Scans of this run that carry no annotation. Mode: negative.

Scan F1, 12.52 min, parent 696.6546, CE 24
Peak|m/z|RelativeIntensity
1|505.3202|10000
2|454.6598|3340
3|451.1955|3889
4|204.8296|3701
5|191.2452|2830
6|190.0130|3101
7|146.1079|2769
8|107.0640|3113
9|92.0742|5850
10|73.0983|2426

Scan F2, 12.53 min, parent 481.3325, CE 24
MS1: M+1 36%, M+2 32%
Peak|m/z|RelativeIntensity
1|435.7118|4312
2|424.2920|4314
3|326.1729|4385
4|311.1684|5542
5|146.9646|8076
6|121.8456|3374
7|61.9870|10000

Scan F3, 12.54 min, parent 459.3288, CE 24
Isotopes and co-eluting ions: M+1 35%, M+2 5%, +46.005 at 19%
Peak|m/z|RelativeIntensity
1|459.3280|10000
2|339.2017|334
3|146.9657|327
4|92.0731|576
5|51.0373|405
6|51.0353|228

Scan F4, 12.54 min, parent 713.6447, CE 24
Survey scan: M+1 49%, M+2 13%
Peak|m/z|RelativeIntensity
1|672.8220|1464
2|311.5222|1239
3|310.4765|1337
4|196.5421|1223
5|95.4125|1223
6|92.0723|1471
7|80.6368|1104
8|73.3342|1101
9|61.9870|10000
10|57.6950|1165
11|56.1740|954
12|51.7174|1206

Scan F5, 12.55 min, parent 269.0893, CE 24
Peak|m/z|RelativeIntensity
1|267.2340|2826
2|59.0126|10000

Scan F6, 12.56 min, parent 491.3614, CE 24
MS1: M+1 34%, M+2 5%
Peak|m/z|RelativeIntensity
1|356.3337|6226
2|330.1738|6816
3|146.9653|7378
4|107.8974|6055
5|92.0741|10000

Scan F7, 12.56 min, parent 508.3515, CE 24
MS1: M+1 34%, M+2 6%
Peak|m/z|RelativeIntensity
1|493.9775|552
2|146.9653|704
3|95.9430|528
4|92.0754|839
5|85.1092|543
6|61.9870|10000
7|59.0125|7666

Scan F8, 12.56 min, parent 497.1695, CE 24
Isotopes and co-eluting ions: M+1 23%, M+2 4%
Peak|m/z|RelativeIntensity
1|497.1695|10000
2|470.0717|1411
3|227.8148|1448
4|163.1048|1163
5|146.9648|1550
6|100.9771|1219
7|92.0746|2771
8|85.0318|1069
9|80.0327|1259
10|61.9870|1689
11|57.9010|1102

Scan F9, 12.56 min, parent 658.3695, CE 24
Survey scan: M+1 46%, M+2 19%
Peak|m/z|RelativeIntensity
1|532.2767|710
2|384.8485|649
3|332.0091|660
4|269.9089|641
5|215.9736|732
6|207.7655|594
7|127.9917|598
8|120.9724|521
9|92.0754|1663
10|61.9870|10000

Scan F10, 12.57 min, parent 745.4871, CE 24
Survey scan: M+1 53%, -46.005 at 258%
Peak|m/z|RelativeIntensity
1|700.4828|5815
2|699.4781|10000
3|375.9196|3188
4|282.2524|4055
5|281.2488|5825
6|269.9989|3333
7|176.8003|3394
8|92.0731|6597

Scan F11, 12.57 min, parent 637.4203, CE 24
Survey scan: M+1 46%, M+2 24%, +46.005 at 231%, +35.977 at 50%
Peak|m/z|RelativeIntensity
1|545.7198|3245
2|541.1365|3015
3|506.3228|5859
4|505.3211|10000
5|423.3702|3015
6|146.9656|3320
7|92.0740|5981
8|68.9029|2622
9|61.9870|4514
10|59.9162|2213

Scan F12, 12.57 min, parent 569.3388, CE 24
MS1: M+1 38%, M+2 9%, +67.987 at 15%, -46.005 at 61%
Peak|m/z|RelativeIntensity
1|561.1780|4473
2|391.2359|10000
3|367.2183|3499
4|246.1317|3027
5|121.0284|6372
6|115.9046|3198
7|92.0745|5254
8|61.9869|3652

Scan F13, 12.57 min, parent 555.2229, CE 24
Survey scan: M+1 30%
Peak|m/z|RelativeIntensity
1|497.1682|10000
2|461.1121|3254
3|440.1625|2393
4|243.0695|2266
5|146.9658|2935
6|92.0742|5737
7|70.9478|1884
8|61.9870|3347

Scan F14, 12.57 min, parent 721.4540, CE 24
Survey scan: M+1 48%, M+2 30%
Peak|m/z|RelativeIntensity
1|643.1573|2341
2|493.7946|1620
3|277.6935|1757
4|241.8222|2056
5|92.8685|1737
6|83.0239|10000
7|61.9870|1786
8|58.0614|1379
9|57.0027|1390

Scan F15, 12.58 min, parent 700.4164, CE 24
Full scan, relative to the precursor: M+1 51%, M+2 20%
Peak|m/z|RelativeIntensity
1|382.4193|663
2|281.2487|640
3|255.2329|651
4|163.8892|492
5|93.9882|471
6|61.9870|10000

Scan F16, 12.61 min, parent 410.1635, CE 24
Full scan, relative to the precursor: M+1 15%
Peak|m/z|RelativeIntensity
1|338.6700|836
2|326.1880|2393
3|325.1841|10000
4|307.9306|873
5|248.2011|755
6|92.0749|1105
7|61.9869|2067

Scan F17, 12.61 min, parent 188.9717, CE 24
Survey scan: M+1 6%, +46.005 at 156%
Peak|m/z|RelativeIntensity
1|188.9715|2002
2|187.0975|1782
3|160.9763|10000
4|146.9601|1549
5|144.8646|1271
6|143.8680|4629
7|125.0963|1929
8|121.0284|8931
9|92.0741|1293
10|83.0492|1121
11|61.9870|5005
12|59.0124|2073

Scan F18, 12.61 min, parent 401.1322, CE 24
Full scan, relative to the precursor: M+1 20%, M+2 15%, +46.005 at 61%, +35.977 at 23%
Peak|m/z|RelativeIntensity
1|354.2947|2291
2|269.0334|10000
3|146.9652|2703
4|92.0766|5640
5|80.8781|2212
6|61.9868|2078

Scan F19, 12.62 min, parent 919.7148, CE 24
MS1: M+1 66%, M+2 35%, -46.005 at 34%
Peak|m/z|RelativeIntensity
1|742.6129|3738
2|741.6077|10000
3|652.7300|1777
4|390.3716|1761
5|159.0183|1459
6|146.9651|2195
7|74.0591|1354

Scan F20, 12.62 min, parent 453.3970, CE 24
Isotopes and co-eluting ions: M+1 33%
Peak|m/z|RelativeIntensity
1|393.2609|2534
2|328.7083|3003
3|122.0897|2537
4|121.0283|7788
5|119.9462|3770
6|83.0489|10000
7|71.0523|2773
8|61.9872|3203

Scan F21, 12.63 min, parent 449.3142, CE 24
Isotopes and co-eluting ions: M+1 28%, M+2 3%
Peak|m/z|RelativeIntensity
1|447.1361|4077
2|320.3822|4412
3|146.9652|3574
4|92.0749|10000
5|61.9871|8091

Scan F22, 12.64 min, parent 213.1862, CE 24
Peak|m/z|RelativeIntensity
1|213.1856|10000
2|211.1334|1061
3|197.9914|989
4|182.0487|714
5|180.0327|1914
6|168.9889|1500
7|167.8722|1603
8|124.9573|1035
9|64.0725|595
10|61.9870|6035
11|59.0124|1665

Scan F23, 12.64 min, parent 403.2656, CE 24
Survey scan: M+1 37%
Peak|m/z|RelativeIntensity
1|403.2664|10000
2|270.0352|2443
3|269.0341|3130
4|242.0411|1738
5|200.1589|1495
6|146.9656|2087
7|63.9152|1211
8|61.9868|3879

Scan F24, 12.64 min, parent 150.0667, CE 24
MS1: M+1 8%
Peak|m/z|RelativeIntensity
1|150.0671|5082
2|136.0153|4292
3|118.8986|2840
4|109.0397|2991
5|108.8982|2833
6|97.9666|2284
7|95.9584|2571
8|92.0752|4119
9|92.0243|8955
10|91.9300|4717
11|91.0284|2766
12|83.0238|8949
13|65.9970|10000
14|65.0131|9939
15|63.9912|5875
16|62.9839|3256
17|61.9869|8670
18|57.9739|2465

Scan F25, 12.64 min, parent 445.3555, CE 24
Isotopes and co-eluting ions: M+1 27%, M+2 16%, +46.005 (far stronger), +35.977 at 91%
Peak|m/z|RelativeIntensity
1|445.3560|10000
2|385.4385|2983
3|325.1854|4336
4|304.0452|3179
5|146.9663|3650
6|61.9869|3467

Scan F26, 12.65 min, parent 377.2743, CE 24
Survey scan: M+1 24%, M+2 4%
Peak|m/z|RelativeIntensity
1|319.6689|6343
2|212.9006|6636
3|158.1828|6157
4|149.9300|6001
5|146.9659|5713
6|63.9490|5200
7|61.9869|10000

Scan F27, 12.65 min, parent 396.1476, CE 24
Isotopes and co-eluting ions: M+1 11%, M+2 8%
Peak|m/z|RelativeIntensity
1|396.1448|803
2|381.0022|741
3|339.2010|1560
4|312.1723|2030
5|311.1698|10000
6|178.0936|627
7|96.0401|520
8|92.0766|768
9|92.0720|894
10|85.9295|493
11|78.9255|667
12|63.9773|529
13|61.9869|2849
14|61.9065|561

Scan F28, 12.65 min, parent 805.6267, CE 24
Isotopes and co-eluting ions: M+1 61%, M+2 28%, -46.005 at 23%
Peak|m/z|RelativeIntensity
1|760.6160|1538
2|759.6168|2998
3|628.5255|3369
4|627.5226|10000
5|379.4301|1215
6|282.2535|1085
7|281.2498|5151
8|255.2330|2032
9|137.0863|1037
10|137.0756|964
11|115.9196|1068
12|64.9893|818

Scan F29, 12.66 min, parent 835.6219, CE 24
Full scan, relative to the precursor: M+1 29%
Peak|m/z|RelativeIntensity
1|817.6257|2646
2|461.8267|2467
3|258.9695|1869
4|178.9876|2146
5|61.9870|10000

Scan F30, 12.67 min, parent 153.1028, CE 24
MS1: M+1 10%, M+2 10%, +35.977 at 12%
Peak|m/z|RelativeIntensity
1|147.0195|4673
2|83.0237|6577
3|81.0445|10000
4|59.0124|5679

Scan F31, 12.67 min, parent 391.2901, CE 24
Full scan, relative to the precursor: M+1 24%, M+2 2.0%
Peak|m/z|RelativeIntensity
1|149.9227|106
2|92.0735|132
3|60.0157|177
4|59.0125|10000

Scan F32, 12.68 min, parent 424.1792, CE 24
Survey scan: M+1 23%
Peak|m/z|RelativeIntensity
1|340.2033|2100
2|339.2004|10000
3|229.1490|1032
4|195.2138|887
5|121.1597|973
6|102.9102|933
7|92.0769|1309
8|92.0722|1597
9|61.9869|3440

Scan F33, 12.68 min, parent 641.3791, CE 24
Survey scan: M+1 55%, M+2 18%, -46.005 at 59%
Peak|m/z|RelativeIntensity
1|596.3726|5420
2|595.3680|6802
3|505.3236|5977
4|464.2760|3723
5|463.2744|10000
6|294.7229|3486
7|137.9301|3057
8|92.0763|7305
9|92.0712|4067
10|90.0141|4126

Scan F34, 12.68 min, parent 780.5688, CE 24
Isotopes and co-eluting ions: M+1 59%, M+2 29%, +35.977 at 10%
Peak|m/z|RelativeIntensity
1|540.6544|790
2|305.0759|713
3|256.0905|715
4|126.0111|703
5|107.0658|776
6|78.8733|659
7|61.9870|10000

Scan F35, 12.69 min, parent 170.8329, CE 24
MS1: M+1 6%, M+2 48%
Peak|m/z|RelativeIntensity
1|170.8326|10000
2|168.9892|468
3|168.8356|3018
4|134.8642|386
5|127.1118|908
6|125.8914|1962
7|111.0449|272
8|83.0234|293
9|61.9869|1592
10|61.0406|291
11|60.0037|280
12|59.0124|1108

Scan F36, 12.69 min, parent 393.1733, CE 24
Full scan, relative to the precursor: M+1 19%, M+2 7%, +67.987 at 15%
Peak|m/z|RelativeIntensity
1|379.7171|182
2|326.1878|687
3|325.1849|2244
4|311.1692|1396
5|90.0797|159
6|61.9871|1207
7|60.0158|433
8|59.0125|10000

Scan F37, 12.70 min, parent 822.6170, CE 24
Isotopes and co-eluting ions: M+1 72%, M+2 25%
Peak|m/z|RelativeIntensity
1|629.5194|450
2|628.5205|638
3|494.1054|386
4|451.1143|460
5|295.7110|466
6|281.2474|515
7|279.0681|462
8|147.8427|473
9|61.9870|10000

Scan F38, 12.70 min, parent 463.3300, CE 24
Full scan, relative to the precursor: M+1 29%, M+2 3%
Peak|m/z|RelativeIntensity
1|311.1691|1006
2|217.8008|839
3|146.9654|1035
4|99.9135|797
5|92.0739|1005
6|73.8859|775
7|61.9870|5400
8|59.0125|10000

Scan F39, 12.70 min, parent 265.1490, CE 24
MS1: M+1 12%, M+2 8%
Peak|m/z|RelativeIntensity
1|265.1484|10000
2|188.2127|1050
3|96.9587|1080
4|87.0640|730
5|83.0238|1133
6|61.9869|2352

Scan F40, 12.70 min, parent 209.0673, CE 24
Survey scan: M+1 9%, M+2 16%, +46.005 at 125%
Peak|m/z|RelativeIntensity
1|209.0661|10000
2|207.0131|4731
3|191.0563|5088
4|177.8583|2366
5|176.8589|2382
6|164.8955|1880
7|126.9998|2661
8|119.9614|4690
9|117.0179|1682
10|114.8876|1682
11|107.9249|2131
12|92.0736|2322
13|83.0233|1847
14|76.9687|4192
15|76.1040|1722
16|61.9869|6074
17|59.0124|3091

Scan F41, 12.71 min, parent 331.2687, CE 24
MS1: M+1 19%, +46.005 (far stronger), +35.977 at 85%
Peak|m/z|RelativeIntensity
1|331.2680|10000
2|112.9843|2939
3|92.0748|3804
4|78.9144|1766
5|71.0211|2115

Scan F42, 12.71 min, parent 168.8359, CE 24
Peak|m/z|RelativeIntensity
1|168.8356|10000
2|134.8640|512
3|132.8662|521
4|127.1154|471
5|125.0962|539
6|101.0215|498
7|93.9176|477
8|83.0238|5610
9|72.9161|428
10|61.9870|5327
11|59.0124|1418

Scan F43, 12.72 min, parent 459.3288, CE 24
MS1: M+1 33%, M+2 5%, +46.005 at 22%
Peak|m/z|RelativeIntensity
1|459.3281|10000
2|436.1441|269
3|394.7678|284
4|382.4118|243
5|341.2451|234
6|295.1847|242
7|92.0778|252
8|92.0729|599
9|61.9869|215
10|57.0462|184
11|51.0375|544

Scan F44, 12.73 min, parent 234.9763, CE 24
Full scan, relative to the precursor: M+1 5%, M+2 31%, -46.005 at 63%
Peak|m/z|RelativeIntensity
1|234.9766|442
2|233.1550|514
3|207.9523|365
4|207.1388|293
5|202.9388|366
6|191.9835|565
7|175.9619|471
8|160.8923|333
9|66.9939|237
10|66.0080|257
11|61.9871|381
12|60.0512|243
13|59.0125|10000

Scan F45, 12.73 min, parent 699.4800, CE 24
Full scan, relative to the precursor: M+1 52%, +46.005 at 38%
Peak|m/z|RelativeIntensity
1|699.4813|6323
2|527.0398|840
3|507.3214|817
4|506.3207|1444
5|505.3217|1538
6|493.1870|936
7|410.0366|728
8|156.8514|903
9|61.9870|10000

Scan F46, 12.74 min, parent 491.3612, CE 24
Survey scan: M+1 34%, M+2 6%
Peak|m/z|RelativeIntensity
1|126.0688|5850
2|92.0748|10000
3|75.0654|5439
4|61.9871|7368

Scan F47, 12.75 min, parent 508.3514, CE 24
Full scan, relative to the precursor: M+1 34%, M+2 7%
Peak|m/z|RelativeIntensity
1|461.3325|544
2|419.8969|549
3|339.2010|631
4|243.1709|615
5|219.8700|540
6|146.9653|690
7|92.0749|1074
8|61.9870|10000
9|60.0156|527
10|59.0125|7168

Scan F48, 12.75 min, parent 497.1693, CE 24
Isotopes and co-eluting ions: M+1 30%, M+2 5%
Peak|m/z|RelativeIntensity
1|497.1679|10000
2|491.5212|1777
3|241.0965|1729
4|171.9825|2126
5|170.9582|1625
6|146.9651|1807
7|137.1166|1835
8|92.0748|3484
9|61.9868|3413

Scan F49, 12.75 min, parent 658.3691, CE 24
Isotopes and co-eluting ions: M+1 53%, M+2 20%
Peak|m/z|RelativeIntensity
1|311.9342|659
2|307.9803|778
3|297.2427|771
4|247.1363|737
5|219.1863|891
6|125.9364|775
7|96.9917|836
8|78.0385|724
9|78.0343|657
10|61.9871|10000

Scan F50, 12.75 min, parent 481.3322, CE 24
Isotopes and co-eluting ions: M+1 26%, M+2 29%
Peak|m/z|RelativeIntensity
1|245.7543|4724
2|146.9647|4561
3|118.0038|3699
4|61.9869|10000

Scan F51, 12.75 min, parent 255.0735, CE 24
Peak|m/z|RelativeIntensity
1|253.2181|10000
2|92.0726|2625
3|61.9870|2763

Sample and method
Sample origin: Homo sapiens
Mass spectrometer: Thermo Q Exactive Orbitrap
Study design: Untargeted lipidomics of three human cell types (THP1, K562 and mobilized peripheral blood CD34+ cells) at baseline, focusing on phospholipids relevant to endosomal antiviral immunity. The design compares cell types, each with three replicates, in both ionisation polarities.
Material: cultured cells
Strain: mobilized peripheral blood CD34+ cells
Sample: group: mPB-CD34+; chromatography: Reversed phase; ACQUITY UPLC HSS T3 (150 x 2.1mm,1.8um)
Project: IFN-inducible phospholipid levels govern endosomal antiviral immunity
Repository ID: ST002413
